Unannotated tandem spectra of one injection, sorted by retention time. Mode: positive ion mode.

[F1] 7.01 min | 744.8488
m/z (Th) | height
:-: | :-:
677.4824 | 7
499.1579 | 7
433.3005 | 6
405.8422 | 8
404.9134 | 15
404.8422 | 6
336.9265 | 33
275.1232 | 6
226.9530 | 14
201.9584 | 8
200.9520 | 100
190.9227 | 6
174.9539 | 7
128.9540 | 12

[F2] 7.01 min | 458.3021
m/z (Th) | height
:-: | :-:
458.3031 | 100
455.2361 | 8
403.2150 | 6
396.9486 | 8
378.3733 | 6
363.2405 | 9
346.7877 | 9
337.2775 | 7
301.2036 | 7
290.0887 | 8
252.8792 | 21
226.9585 | 9
222.9731 | 10
184.8893 | 34

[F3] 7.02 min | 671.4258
m/z (Th) | height
:-: | :-:
671.4239 | 100
615.3607 | 6
605.3927 | 13
604.3774 | 20
443.2046 | 8
409.2422 | 5
408.2435 | 13
407.2391 | 51
361.2180 | 12
360.2143 | 51
351.1778 | 4
264.9272 | 7
200.9526 | 19
90.9751 | 5

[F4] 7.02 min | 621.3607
m/z (Th) | height
:-: | :-:
621.3611 | 100
558.0206 | 14
541.0046 | 3
540.0092 | 35
521.3091 | 10
519.2935 | 6
477.9867 | 17
475.9927 | 10
455.9903 | 8
413.9801 | 4
393.9732 | 7
351.9617 | 6
168.0024 | 3
158.9630 | 3

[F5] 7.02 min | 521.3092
m/z (Th) | height
:-: | :-:
521.3094 | 100
466.2563 | 4
465.2423 | 12
459.3553 | 4
435.2380 | 4
421.2603 | 3
410.9060 | 3
387.1513 | 3
385.2743 | 4
357.1566 | 3
336.9561 | 3
317.2064 | 3
249.9132 | 5
184.8861 | 8

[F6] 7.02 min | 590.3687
m/z (Th) | height
:-: | :-:
590.3759 | 36
588.5426 | 20
588.3774 | 15
587.5494 | 50
523.3232 | 17
522.3128 | 46
407.2374 | 36
320.8616 | 24
281.1594 | 20
279.1605 | 100
266.1550 | 16
252.8756 | 75
184.8859 | 31
123.0404 | 16

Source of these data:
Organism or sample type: Pseudopropionibacterium propionicum
MS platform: maXis
Extract: methanol
Method: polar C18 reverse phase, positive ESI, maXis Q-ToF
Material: bacterial culture
Medium: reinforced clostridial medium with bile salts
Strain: Propionibacterium propionicum F0230
Time: 72 h anaerobic incubation
Title: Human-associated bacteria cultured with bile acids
